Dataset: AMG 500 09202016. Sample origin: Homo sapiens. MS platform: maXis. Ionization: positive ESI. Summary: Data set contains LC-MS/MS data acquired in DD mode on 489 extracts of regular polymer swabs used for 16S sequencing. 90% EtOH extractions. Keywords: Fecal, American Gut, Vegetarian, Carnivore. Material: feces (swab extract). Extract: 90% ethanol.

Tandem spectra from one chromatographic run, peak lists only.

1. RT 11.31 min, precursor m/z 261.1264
* 115.954 -> 999
* 194.988 -> 487
* 195.008 -> 926
* 218.957 -> 585
* 246.917 -> 755

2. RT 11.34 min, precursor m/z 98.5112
* 87.003 -> 426
* 87.504 -> 99
* 96.008 -> 999

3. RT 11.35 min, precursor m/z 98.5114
* 76.004 -> 55
* 87.003 -> 120
* 87.074 -> 151
* 95.011 -> 331
* 95.871 -> 105
* 96.009 -> 999
* 97.006 -> 135

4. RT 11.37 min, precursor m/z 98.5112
* 87.003 -> 416
* 90.946 -> 106
* 95.009 -> 114
* 96.010 -> 999
* 97.009 -> 185

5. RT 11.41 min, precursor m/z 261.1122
* 102.090 -> 768
* 202.109 -> 897
* 203.066 -> 922
* 210.959 -> 410
* 231.123 -> 999
* 243.894 -> 692
* 259.120 -> 563

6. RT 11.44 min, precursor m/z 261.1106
* 105.069 -> 344
* 146.927 -> 355
* 156.997 -> 366
* 199.092 -> 388
* 231.968 -> 311
* 244.951 -> 222
* 252.917 -> 522
* 259.121 -> 999

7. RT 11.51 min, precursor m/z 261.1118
* 113.959 -> 999
* 150.103 -> 500
* 196.092 -> 849
* 259.048 -> 799
* 259.117 -> 774

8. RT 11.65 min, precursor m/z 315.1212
* 105.033 -> 126
* 149.060 -> 999
* 150.065 -> 101
* 313.238 -> 80

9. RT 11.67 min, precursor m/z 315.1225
* 105.032 -> 206
* 106.041 -> 41
* 149.060 -> 999
* 150.061 -> 54
* 193.124 -> 41
* 268.302 -> 42
* 303.754 -> 65
* 313.238 -> 149

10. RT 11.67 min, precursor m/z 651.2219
* 79.876 -> 43
* 81.072 -> 45
* 133.083 -> 50
* 146.095 -> 61
* 149.071 -> 48
* 149.139 -> 45
* 175.128 -> 53
* 177.108 -> 70
* 184.070 -> 41
* 189.162 -> 61
* 215.865 -> 50
* 227.196 -> 60
* 233.130 -> 77
* 267.884 -> 91
* 282.279 -> 41
* 288.165 -> 54
* 337.106 -> 999
* 338.105 -> 260
* 339.286 -> 43
* 342.174 -> 68
* 407.178 -> 88
* 435.216 -> 53
* 439.080 -> 51
* 457.268 -> 50
* 465.276 -> 50
* 488.182 -> 55
* 497.237 -> 65
* 509.447 -> 41
* 615.498 -> 41
* 631.371 -> 47
* 649.306 -> 44

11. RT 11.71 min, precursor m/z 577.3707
* 79.057 -> 20
* 93.069 -> 56
* 94.073 -> 23
* 105.068 -> 22
* 119.082 -> 22
* 133.083 -> 19
* 145.092 -> 23
* 147.115 -> 22
* 149.095 -> 19
* 149.129 -> 66
* 150.134 -> 18
* 157.099 -> 22
* 157.120 -> 24
* 188.060 -> 22
* 189.159 -> 36
* 198.189 -> 31
* 208.175 -> 23
* 213.111 -> 27
* 215.083 -> 22
* 219.954 -> 27
* 233.175 -> 27
* 236.923 -> 24
* 250.084 -> 28
* 254.246 -> 22
* 283.140 -> 22
* 293.262 -> 25
* 301.293 -> 19
* 404.755 -> 18
* 409.183 -> 398
* 410.183 -> 131
* 411.186 -> 42
* 565.421 -> 19
* 574.505 -> 19
* 575.295 -> 36
* 575.377 -> 153
* 577.375 -> 999

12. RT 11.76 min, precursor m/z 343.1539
* 95.086 -> 100
* 105.030 -> 173
* 163.073 -> 999
* 164.076 -> 62
* 274.255 -> 64
* 341.224 -> 262
* 341.265 -> 104
* 341.399 -> 62

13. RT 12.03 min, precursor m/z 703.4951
* 89.059 -> 16
* 124.999 -> 35
* 133.087 -> 13
* 184.072 -> 324
* 311.292 -> 24
* 312.292 -> 27
* 566.556 -> 14
* 701.472 -> 50
* 703.496 -> 999

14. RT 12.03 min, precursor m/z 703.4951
* 86.094 -> 12
* 87.044 -> 15
* 124.998 -> 29
* 184.072 -> 244
* 185.076 -> 18
* 311.293 -> 23
* 312.297 -> 25
* 566.557 -> 20
* 700.543 -> 11
* 701.475 -> 52
* 703.497 -> 999

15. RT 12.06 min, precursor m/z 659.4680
* 87.041 -> 6
* 89.062 -> 15
* 117.093 -> 8
* 131.031 -> 7
* 133.083 -> 10
* 149.131 -> 10
* 162.133 -> 7
* 177.115 -> 13
* 179.115 -> 7
* 203.176 -> 8
* 204.083 -> 11
* 209.162 -> 10
* 215.143 -> 8
* 252.125 -> 7
* 264.191 -> 11
* 270.699 -> 9
* 283.261 -> 15
* 285.157 -> 7
* 295.155 -> 7
* 311.295 -> 38
* 312.295 -> 9
* 331.327 -> 9
* 331.915 -> 10
* 349.169 -> 7
* 357.267 -> 12
* 365.335 -> 6
* 404.251 -> 7
* 410.308 -> 9
* 424.360 -> 7
* 465.218 -> 7
* 631.925 -> 7
* 656.431 -> 7
* 656.623 -> 7
* 657.351 -> 7
* 657.451 -> 108
* 659.470 -> 999

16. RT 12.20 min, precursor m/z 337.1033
* 77.038 -> 87
* 86.095 -> 143
* 95.083 -> 52
* 134.014 -> 66
* 199.149 -> 108
* 205.904 -> 160
* 207.102 -> 108
* 218.871 -> 104
* 224.197 -> 125
* 258.847 -> 122
* 263.225 -> 73
* 277.300 -> 90
* 319.224 -> 87
* 321.331 -> 84
* 322.321 -> 94
* 335.192 -> 70
* 337.103 -> 999

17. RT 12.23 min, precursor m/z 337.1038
* 142.121 -> 89
* 168.863 -> 118
* 184.887 -> 107
* 202.060 -> 124
* 205.192 -> 98
* 230.863 -> 66
* 236.878 -> 75
* 240.226 -> 92
* 321.326 -> 121
* 332.681 -> 40
* 335.226 -> 86
* 335.343 -> 81
* 337.104 -> 999

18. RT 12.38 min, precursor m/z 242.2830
* 83.048 -> 529
* 99.115 -> 842
* 219.959 -> 999

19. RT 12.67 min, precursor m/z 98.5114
* 86.006 -> 118
* 86.977 -> 138
* 87.003 -> 948
* 95.009 -> 506
* 95.975 -> 125
* 96.008 -> 999
* 97.009 -> 776

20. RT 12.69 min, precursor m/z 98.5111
* 74.952 -> 48
* 85.943 -> 70
* 86.006 -> 57
* 87.004 -> 842
* 88.003 -> 65
* 93.006 -> 62
* 95.013 -> 82
* 96.009 -> 999
* 97.009 -> 355

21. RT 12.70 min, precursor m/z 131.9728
* 90.905 -> 285
* 90.947 -> 999
* 98.007 -> 255
* 106.016 -> 368
* 113.962 -> 901
* 120.967 -> 330
* 122.014 -> 330
* 126.969 -> 248
* 126.996 -> 263
* 131.972 -> 203

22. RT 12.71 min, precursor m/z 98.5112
* 77.999 -> 132
* 87.003 -> 545
* 87.118 -> 52
* 88.002 -> 86
* 88.116 -> 82
* 89.000 -> 50
* 89.953 -> 50
* 90.945 -> 141
* 92.129 -> 43
* 95.010 -> 307
* 96.008 -> 999
* 97.009 -> 225
